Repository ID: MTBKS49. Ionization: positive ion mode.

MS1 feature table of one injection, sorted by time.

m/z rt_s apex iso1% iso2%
670.281 980 7.5e1 - -
735.295 980 4.6e1 - -
705.289 980 2.1e2 47 40
717.293 980 1.2e2 - -
643.296 980 1.0e2 - -
319.643 980 5.3e1 - -
685.292 981 1.9e2 47 92
595.260 981 1.3e2 - -
581.245 981 6.0e1 61 -
731.302 981 5.1e1 - -
320.142 981 5.0e1 - -
838.608 981 4.5e1 43 -
876.669 982 1.1e2 40 -
1211.570 982 5.1e1 - -
335.260 982 8.6e1 17 -
567.444 982 6.4e1 - -
832.647 983 1.8e2 48 -
947.526 983 1.2e2 64 28
905.498 983 5.1e1 58 -
865.481 983 4.7e1 - -
501.364 983 4.7e1 - -
900.541 983 8.1e1 - -
554.510 984 7.2e1 52 -
307.226 984 6.2e1 - -
541.389 984 4.9e1 - -
794.565 984 4.7e1 - -
860.504 984 4.8e1 77 -
793.573 985 1.1e2 - -
716.576 985 1.4e2 47 -
749.541 986 1.3e2 - -
726.516 986 6.1e1 - -
765.515 986 5.0e1 54 37
709.489 986 4.9e1 - -
731.487 986 4.7e1 - -
295.264 987 1.1e2 - -
597.490 987 7.8e1 51 -
726.524 987 6.2e1 - -
311.261 987 5.5e1 - -
263.240 987 5.3e1 - -
809.552 987 5.0e1 - -
674.290 987 6.0e1 - -
750.539 987 5.7e1 - -
654.272 987 5.2e1 - -
705.519 988 8.9e1 - -
721.487 988 4.9e1 - -
701.283 988 5.2e1 - -
808.566 989 6.0e1 - -
661.492 989 8.3e1 - -
667.280 989 4.9e1 - -
597.498 990 5.7e1 - -
656.539 990 2.2e2 45 17
381.346 990 6.0e1 - -
578.259 991 5.4e1 - -
613.501 992 1.7e2 45 -
144.983 994 5.9e1 - -
762.527 994 5.5e1 - -
568.483 994 1.7e2 45 -
597.489 994 5.1e1 - -
653.300 995 8.8e1 - -
667.214 995 7.0e1 - -
437.157 995 5.5e1 - -
525.457 995 4.8e1 - -
435.151 995 5.8e1 - -
445.321 995 4.8e1 - -
485.382 996 6.9e1 - -
437.148 996 5.9e1 - -
480.430 996 8.9e1 31 -
529.410 996 7.4e1 - -
524.458 997 1.1e2 - -
377.220 999 1.2e2 29 -
750.524 999 8.4e1 60 -
571.444 999 7.6e1 - -
279.160 1000 1.7e2 23 -
279.159 1000 1.7e2 22 -
167.033 1000 1.0e2 14 -
259.192 1002 6.6e1 - -
651.281 1002 6.4e1 - -
129.055 1002 5.6e1 - -
102.075 1003 7.8e1 - -
651.291 1003 5.7e1 - -
431.354 1005 9.4e1 - -
445.367 1009 5.3e1 - -
691.356 1011 8.8e1 37 -
611.474 1012 7.4e1 43 -
738.524 1012 9.3e1 55 -
610.190 1015 8.6e1 - -
589.487 1015 6.3e1 37 -
611.197 1015 5.8e1 - -
738.487 1016 2.4e2 - -
720.423 1016 1.1e2 38 -
743.448 1016 7.9e1 - -
759.431 1016 4.6e1 - -
786.475 1016 1.3e2 - -
760.441 1016 5.3e1 - -
541.392 1017 1.4e2 - -
461.333 1017 1.2e2 - -
779.552 1017 4.9e1 - -
605.372 1017 4.7e1 - -
309.238 1017 4.6e1 - -
847.583 1018 8.3e1 - -
834.580 1018 6.5e1 - -
729.502 1018 1.1e2 - -
831.580 1018 9.0e1 - -
848.583 1018 7.4e1 - -
542.394 1018 5.6e1 - -
475.338 1018 5.0e1 - -
501.360 1019 1.4e2 35 20
778.554 1019 9.5e1 - -
747.507 1019 7.7e1 54 -
826.554 1019 7.3e1 - -
789.521 1019 5.6e1 - -
233.189 1019 5.6e1 - -
583.444 1019 5.3e1 60 -
856.421 1019 1.9e2 29 -
788.532 1019 1.1e2 - -
1084.857 1019 9.8e1 61 25
340.352 1020 1.7e2 - -
810.545 1020 8.5e1 65 -
321.318 1020 7.1e1 - -
142.098 1021 5.0e1 - -
772.500 1021 4.9e1 - -
720.429 1021 9.1e1 44 -
738.484 1022 2.4e2 51 -
698.454 1022 1.6e2 50 18
658.426 1022 1.2e2 - -
720.420 1022 1.0e2 40 -
228.196 1022 8.4e1 - -
760.457 1022 7.2e1 48 -
743.436 1022 6.7e1 - -
703.426 1022 6.5e1 - -
692.417 1022 5.7e1 - -
953.617 1022 4.8e1 - -
609.307 1022 1.0e2 - -
536.169 1022 9.5e1 52 -
732.464 1022 5.1e1 - -
102.076 1023 7.8e1 - -
611.196 1023 5.7e1 - -
610.190 1023 7.9e1 - -
415.356 1023 5.3e1 - -
519.304 1025 1.3e2 38 -
517.300 1027 1.2e2 - -
928.578 1027 1.1e2 56 -
569.428 1027 6.5e1 - -
554.514 1028 6.6e1 - -
848.519 1028 5.5e1 - -
371.316 1029 5.9e1 - -
609.301 1029 1.3e2 - -
429.373 1029 1.2e2 34 -
267.269 1029 1.0e2 - -
597.493 1029 8.3e1 38 -
554.522 1029 7.4e1 - -
709.489 1029 4.9e1 51 -
651.283 1029 4.9e1 50 -
419.319 1030 1.2e2 32 -
975.559 1030 1.1e2 60 -
445.367 1030 1.1e2 31 -
615.494 1030 1.1e2 27 -
111.118 1030 1.1e2 - -
595.484 1030 6.5e1 - -
726.521 1030 5.1e1 54 -
385.350 1030 5.0e1 - -
959.586 1030 1.7e2 62 21
621.276 1030 7.2e1 59 -
142.099 1030 5.7e1 - -
409.386 1031 6.3e1 - -
1045.499 1031 5.7e1 39 -
489.365 1031 4.9e1 - -
1043.507 1032 4.7e1 - -
770.584 1035 8.9e1 46 -
144.984 1036 5.4e1 - -
489.363 1037 4.7e1 - -
327.254 1037 4.8e1 - -
391.288 1038 6.5e1 - -
888.539 1038 6.7e1 - -
848.510 1039 6.6e1 - -
929.576 1039 4.7e1 39 -
764.542 1042 8.8e1 - -
904.702 1042 5.0e1 - -
763.526 1043 6.5e1 - -
391.284 1043 4.6e1 - -
663.456 1043 7.4e1 60 -
860.677 1044 7.6e1 - -
816.645 1044 7.0e1 59 -
608.301 1045 1.6e2 - -
771.514 1046 1.7e2 - -
787.485 1046 1.3e2 56 -
309.241 1046 1.1e2 - -
698.458 1046 9.9e1 41 -
855.431 1046 8.7e1 - -
658.422 1046 6.6e1 - -
102.075 1046 5.8e1 - -
720.418 1046 4.9e1 - -
857.439 1047 9.7e1 51 -
772.614 1047 7.5e1 60 -
728.591 1047 6.9e1 - -
337.274 1048 6.0e1 26 -
106.908 1049 1.0e2 - -
797.530 1049 2.3e2 58 18
881.449 1049 2.0e2 51 103
595.478 1049 1.6e2 - -
529.391 1049 1.3e2 36 -
813.500 1050 1.9e2 55 31
489.358 1050 1.1e2 - -
818.579 1050 9.3e1 - -
820.599 1050 8.9e1 64 -
757.528 1050 5.8e1 - -
633.407 1050 5.4e1 45 -
673.438 1050 5.2e1 49 -
726.491 1050 1.5e2 47 18
686.457 1050 1.0e2 - -
788.479 1050 6.5e1 - -
673.446 1050 6.1e1 42 -
828.518 1050 5.6e1 49 -
787.465 1050 5.1e1 - -
775.538 1050 5.0e1 - -
748.453 1051 9.0e1 50 -
640.538 1051 6.5e1 - -
771.481 1051 6.1e1 - -
691.428 1051 4.7e1 - -
954.629 1053 1.2e2 - -
108.907 1054 1.1e2 - -
182.191 1055 8.9e1 - -
144.984 1056 1.1e2 - -
103.957 1056 8.5e1 - -
676.373 1056 7.7e1 - -
342.267 1056 5.8e1 - -
678.375 1057 1.4e2 27 -
955.626 1057 5.5e1 - -
606.286 1059 1.1e2 - -
102.091 1060 7.8e1 - -
103.959 1062 6.1e1 - -
684.210 1067 5.3e1 - -
677.377 1068 1.7e2 - -
873.439 1069 2.1e2 61 74
767.402 1069 2.0e2 - -
1040.520 1069 2.0e2 - -
896.434 1069 1.8e2 - -
479.172 1069 1.8e2 - -
899.438 1069 1.1e2 - -
879.461 1069 9.8e1 - -
595.475 1069 6.5e1 - -
498.749 1069 2.3e2 - -
394.737 1069 2.2e2 - -
101.011 1069 2.1e2 - -
135.974 1069 1.5e2 - -
335.152 1069 1.4e2 - -
597.494 1069 1.3e2 56 -
548.212 1069 1.3e2 - -
734.582 1069 1.1e2 - -
111.522 1069 9.7e1 - -
276.897 1069 8.8e1 - -
156.993 1069 7.8e1 - -
112.519 1069 6.3e1 - -
573.489 1069 6.2e1 - -
488.264 1069 5.3e1 - -
100.962 1070 2.2e2 - -
267.897 1070 1.9e2 - -
274.899 1070 1.6e2 - -
273.897 1070 1.4e2 - -
313.904 1070 1.3e2 - -
289.885 1070 9.0e1 - -
283.856 1070 8.6e1 - -
102.508 1070 6.5e1 - -
153.962 1070 1.2e2 - -
571.478 1070 9.3e1 - -
110.977 1070 9.3e1 - -
105.959 1070 8.3e1 - -
496.744 1070 6.7e1 - -
238.900 1070 5.5e1 - -
444.838 1070 4.9e1 - -
100.013 1071 1.8e2 - -
124.964 1071 1.0e2 - -
155.971 1071 9.3e1 - -
285.912 1071 5.5e1 - -
178.993 1071 1.8e2 - -
126.972 1071 1.2e2 - -
195.996 1071 9.3e1 - -
496.252 1071 7.8e1 - -
108.964 1072 1.9e2 - -
149.991 1072 1.1e2 - -
300.884 1072 8.8e1 - -
239.902 1072 4.8e1 - -
174.958 1073 2.3e2 - -
172.958 1073 1.9e2 - -
135.929 1073 1.7e2 - -
176.956 1073 1.6e2 - -
279.857 1073 6.6e1 - -
124.961 1073 8.8e1 - -
201.980 1073 6.7e1 - -
294.871 1073 6.3e1 - -
277.858 1073 6.1e1 - -
158.005 1074 6.5e1 - -
263.874 1075 6.8e1 - -
272.896 1075 5.4e1 - -
261.878 1076 7.2e1 - -
277.864 1076 6.4e1 - -
241.886 1076 5.6e1 - -
225.889 1076 4.8e1 - -
248.864 1076 9.2e1 - -
172.963 1076 7.2e1 - -
110.958 1076 4.6e1 - -
270.881 1076 4.6e1 - -
112.960 1078 1.3e2 - -
365.791 1078 5.5e1 - -
122.967 1078 5.3e1 - -
114.281 1078 5.1e1 - -
111.971 1078 1.7e2 - -
318.793 1078 5.4e1 - -
142.963 1079 1.7e2 - -
405.776 1079 4.8e1 - -
110.019 1079 9.5e1 - -
147.938 1079 8.2e1 - -
318.798 1079 4.7e1 - -
139.965 1080 1.4e2 - -
306.888 1080 5.3e1 - -
363.790 1080 9.2e1 - -
294.874 1080 5.8e1 - -
244.870 1081 7.8e1 - -
480.697 1081 5.8e1 - -
131.976 1081 5.6e1 - -
114.225 1081 5.1e1 - -
260.881 1082 5.9e1 - -
487.721 1082 4.5e1 - -
289.889 1082 7.4e1 - -
301.857 1082 6.5e1 - -
285.894 1082 5.6e1 - -
296.873 1082 5.6e1 - -
297.877 1083 5.4e1 - -
258.877 1083 2.3e2 - -
159.969 1083 1.3e2 - -
256.856 1083 1.2e2 - -
302.864 1083 9.9e1 - -
405.762 1083 8.5e1 - -
149.935 1083 7.5e1 - -
297.881 1083 5.2e1 - -
259.857 1084 2.0e2 - -
300.876 1084 1.2e2 - -
255.855 1084 8.3e1 - -
408.783 1084 7.8e1 - -
261.861 1084 1.2e2 - -
400.753 1084 4.7e1 - -
407.761 1085 6.0e1 - -
253.856 1085 1.1e2 - -
445.759 1085 5.4e1 - -
298.867 1086 1.0e2 - -
402.752 1086 7.5e1 - -
384.839 1086 7.3e1 - -
285.898 1086 4.6e1 - -
253.857 1087 1.2e2 - -
156.971 1087 7.1e1 - -
400.745 1087 4.5e1 - -
130.968 1087 1.7e2 - -
257.854 1087 1.3e2 - -
399.748 1087 6.4e1 - -
294.876 1088 5.8e1 - -
379.840 1088 5.8e1 - -
443.764 1088 6.2e1 - -
301.863 1088 6.0e1 - -
404.750 1088 5.4e1 - -
378.836 1088 5.2e1 - -
255.854 1089 7.7e1 - -
441.765 1089 5.3e1 - -
544.664 1089 5.2e1 - -
403.754 1090 7.5e1 - -
547.647 1090 4.7e1 - -
379.846 1090 6.5e1 - -
244.870 1090 4.6e1 - -
186.960 1091 2.4e2 - -
401.752 1091 7.1e1 - -
156.975 1091 5.9e1 - -
406.768 1091 4.6e1 - -
145.931 1091 4.5e1 - -
383.839 1091 1.0e2 - -
126.966 1091 4.8e1 - -
298.866 1092 8.4e1 - -
380.843 1093 1.1e2 - -
261.863 1093 7.9e1 - -
487.743 1093 6.4e1 - -
342.822 1093 5.2e1 - -
407.753 1093 4.8e1 - -
548.663 1093 4.6e1 - -
485.735 1093 6.0e1 - -
156.969 1093 4.6e1 - -
380.845 1094 1.1e2 - -
255.857 1094 6.6e1 - -
112.956 1094 5.0e1 - -
297.877 1096 4.7e1 - -
287.890 1097 1.2e2 - -
489.750 1097 5.6e1 - -
488.748 1097 5.3e1 - -
299.872 1097 5.3e1 - -
377.847 1098 5.6e1 - -
339.818 1098 5.5e1 - -
255.855 1099 5.6e1 - -
145.929 1099 5.3e1 - -
386.843 1100 9.4e1 - -
388.843 1100 5.4e1 - -
384.842 1100 1.1e2 - -
385.843 1100 8.7e1 - -
489.758 1100 5.8e1 - -
